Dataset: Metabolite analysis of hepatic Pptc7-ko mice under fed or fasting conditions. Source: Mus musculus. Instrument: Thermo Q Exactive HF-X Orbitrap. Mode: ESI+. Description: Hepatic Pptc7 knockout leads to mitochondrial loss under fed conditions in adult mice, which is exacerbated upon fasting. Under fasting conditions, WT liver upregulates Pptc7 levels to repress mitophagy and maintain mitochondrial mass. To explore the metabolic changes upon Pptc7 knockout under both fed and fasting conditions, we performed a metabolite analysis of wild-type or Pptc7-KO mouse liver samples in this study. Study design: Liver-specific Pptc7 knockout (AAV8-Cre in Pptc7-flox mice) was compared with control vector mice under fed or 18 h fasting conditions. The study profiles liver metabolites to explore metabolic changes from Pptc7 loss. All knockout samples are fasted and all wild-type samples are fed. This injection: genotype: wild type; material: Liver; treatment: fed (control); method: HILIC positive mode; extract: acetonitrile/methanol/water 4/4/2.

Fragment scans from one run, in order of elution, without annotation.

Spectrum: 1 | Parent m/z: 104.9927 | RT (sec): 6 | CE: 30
Peak m/z	Intensity
59.0691	100
61.0849	97
END

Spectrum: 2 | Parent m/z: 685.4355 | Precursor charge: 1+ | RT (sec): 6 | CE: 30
Peak m/z	Intensity
685.4359	100
670.4127	1
END

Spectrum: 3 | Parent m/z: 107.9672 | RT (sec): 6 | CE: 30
Peak m/z	Intensity
93.0577	100
107.9672	90
81.0454	89
80.0500	74
END

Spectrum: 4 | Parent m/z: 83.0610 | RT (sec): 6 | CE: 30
Peak m/z	Intensity
83.0611	100
56.0503	5
55.0550	1
END

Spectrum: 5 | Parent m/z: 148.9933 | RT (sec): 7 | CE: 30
Peak m/z	Intensity
121.0286	100
107.9671	38
96.9808	27
119.1277	26
81.8993	26
END

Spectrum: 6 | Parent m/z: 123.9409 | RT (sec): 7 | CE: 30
Peak m/z	Intensity
83.0611	100
107.0609	23
96.0450	6
END

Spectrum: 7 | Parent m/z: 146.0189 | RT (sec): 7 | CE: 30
Peak m/z	Intensity
57.0342	100
87.0446	95
72.0814	79
58.0658	70
102.0916	63
101.0600	60
121.9663	53
84.0813	45
122.9694	43
55.0549	38
143.9957	30
80.8967	28
62.0914	27
106.9039	25
END

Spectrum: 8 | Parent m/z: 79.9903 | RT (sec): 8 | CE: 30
Peak m/z	Intensity
53.0393	100
75.0227	47
65.9676	42
56.9039	42
END

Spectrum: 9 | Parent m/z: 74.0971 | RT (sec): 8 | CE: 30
Peak m/z	Intensity
74.0972	100
59.0737	7
56.0502	7
58.0659	7
57.0455	6
57.0342	3
END

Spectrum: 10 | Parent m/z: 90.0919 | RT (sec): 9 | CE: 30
Peak m/z	Intensity
72.0815	100
90.0919	47
70.0658	9
57.0581	2
END

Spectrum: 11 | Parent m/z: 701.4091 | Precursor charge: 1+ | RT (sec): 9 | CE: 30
Peak m/z	Intensity
701.4181	100
228.9347	17
665.3242	16
300.0652	15
64.9656	13
397.1707	13
131.0211	13
95.9990	12
END

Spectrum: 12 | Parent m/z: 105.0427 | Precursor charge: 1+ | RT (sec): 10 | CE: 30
Peak m/z	Intensity
61.0849	100
102.9969	73
END

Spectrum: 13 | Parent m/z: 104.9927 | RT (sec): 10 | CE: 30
Peak m/z	Intensity
61.0848	100
60.0815	100
59.0691	54
END

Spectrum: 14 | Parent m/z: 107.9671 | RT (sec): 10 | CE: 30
Peak m/z	Intensity
107.9672	100
81.0453	96
93.0577	61
80.0502	50
58.9740	23
END

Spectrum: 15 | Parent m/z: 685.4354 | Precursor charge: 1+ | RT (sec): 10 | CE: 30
Peak m/z	Intensity
685.4358	100
670.4112	1
END

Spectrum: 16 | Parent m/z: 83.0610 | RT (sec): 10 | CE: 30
Peak m/z	Intensity
83.0610	100
56.0502	5
55.0549	1
END

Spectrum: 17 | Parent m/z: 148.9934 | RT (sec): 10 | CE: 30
Peak m/z	Intensity
121.0287	100
107.9672	55
121.0396	45
121.0762	41
122.0716	36
65.0393	32
END

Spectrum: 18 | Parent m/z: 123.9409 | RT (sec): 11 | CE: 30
Peak m/z	Intensity
83.0610	100
107.0607	21
END

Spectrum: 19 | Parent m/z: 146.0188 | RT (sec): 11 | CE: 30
Peak m/z	Intensity
58.0658	100
72.0814	85
57.0342	85
101.0602	82
122.9697	82
121.9664	72
102.0917	70
87.0445	62
84.0814	58
100.0762	45
86.0604	37
97.0600	34
END

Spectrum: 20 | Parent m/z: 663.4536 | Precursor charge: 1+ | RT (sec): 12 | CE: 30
Peak m/z	Intensity
495.2660	100
439.2033	41
551.3285	14
383.1406	7
57.0706	2
END

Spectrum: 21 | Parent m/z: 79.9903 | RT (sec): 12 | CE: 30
Peak m/z	Intensity
53.0392	100
END

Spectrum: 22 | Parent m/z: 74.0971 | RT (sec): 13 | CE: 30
Peak m/z	Intensity
74.0971	100
59.0737	6
58.0659	6
56.0502	6
57.0455	6
57.0342	3
END

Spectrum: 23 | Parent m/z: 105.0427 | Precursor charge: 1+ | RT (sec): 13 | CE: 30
Peak m/z	Intensity
60.0814	100
61.0849	93
59.0693	73
END

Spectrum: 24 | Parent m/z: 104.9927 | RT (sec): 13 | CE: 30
Peak m/z	Intensity
60.0815	100
61.0848	96
59.0693	72
85.8891	60
65.9743	60
62.0930	50
END

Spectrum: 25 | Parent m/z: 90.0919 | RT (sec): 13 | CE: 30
Peak m/z	Intensity
72.0814	100
90.0919	47
70.0658	8
END

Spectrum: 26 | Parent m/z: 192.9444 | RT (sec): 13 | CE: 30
Peak m/z	Intensity
107.9672	100
END

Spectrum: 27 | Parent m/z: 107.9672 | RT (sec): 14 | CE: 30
Peak m/z	Intensity
107.9673	100
93.0579	87
81.0453	84
80.0500	77
67.0550	35
102.9130	31
69.0207	30
61.8881	27
END

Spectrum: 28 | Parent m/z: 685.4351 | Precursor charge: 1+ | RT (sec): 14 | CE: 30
Peak m/z	Intensity
685.4357	100
670.4122	1
END

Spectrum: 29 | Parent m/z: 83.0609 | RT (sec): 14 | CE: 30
Peak m/z	Intensity
83.0611	100
56.0502	5
55.0550	1
END

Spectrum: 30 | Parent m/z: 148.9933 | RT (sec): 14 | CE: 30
Peak m/z	Intensity
121.0285	100
107.9673	48
64.0198	25
136.1015	24
89.1093	22
121.0395	22
END

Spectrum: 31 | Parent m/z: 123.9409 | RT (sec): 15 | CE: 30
Peak m/z	Intensity
83.0610	100
107.0608	24
END

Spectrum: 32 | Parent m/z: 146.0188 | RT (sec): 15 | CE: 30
Peak m/z	Intensity
102.0917	100
121.9664	93
57.0342	69
72.0814	60
87.0445	59
84.0813	59
122.9696	58
101.0602	52
58.0658	50
128.0709	40
65.8878	31
95.9292	31
116.1123	31
76.1117	31
91.9307	30
101.9424	29
END

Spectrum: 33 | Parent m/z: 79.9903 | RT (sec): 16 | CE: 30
Peak m/z	Intensity
53.0393	100
76.8736	30
71.8959	29
END

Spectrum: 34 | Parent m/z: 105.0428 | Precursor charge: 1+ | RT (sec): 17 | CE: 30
Peak m/z	Intensity
61.0850	100
59.0693	62
96.1350	53
END

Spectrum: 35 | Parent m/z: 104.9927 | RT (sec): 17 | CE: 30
Peak m/z	Intensity
60.0815	100
61.0849	76
101.0594	59
85.9293	59
END

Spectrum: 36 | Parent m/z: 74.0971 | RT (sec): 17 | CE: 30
Peak m/z	Intensity
74.0972	100
59.0737	7
57.0455	6
58.0659	6
56.0502	6
57.0342	2
END

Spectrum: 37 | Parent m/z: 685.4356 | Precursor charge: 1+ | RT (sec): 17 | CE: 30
Peak m/z	Intensity
685.4359	100
670.4132	1
END

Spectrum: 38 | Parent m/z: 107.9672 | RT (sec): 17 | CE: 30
Peak m/z	Intensity
81.0454	100
93.0579	82
107.9674	78
80.0500	34
102.0124	29
103.0531	25
END

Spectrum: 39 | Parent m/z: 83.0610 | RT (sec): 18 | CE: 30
Peak m/z	Intensity
83.0611	100
56.0502	5
55.0550	1
END

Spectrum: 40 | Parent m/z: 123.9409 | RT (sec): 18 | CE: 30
Peak m/z	Intensity
83.0610	100
107.0608	24
END
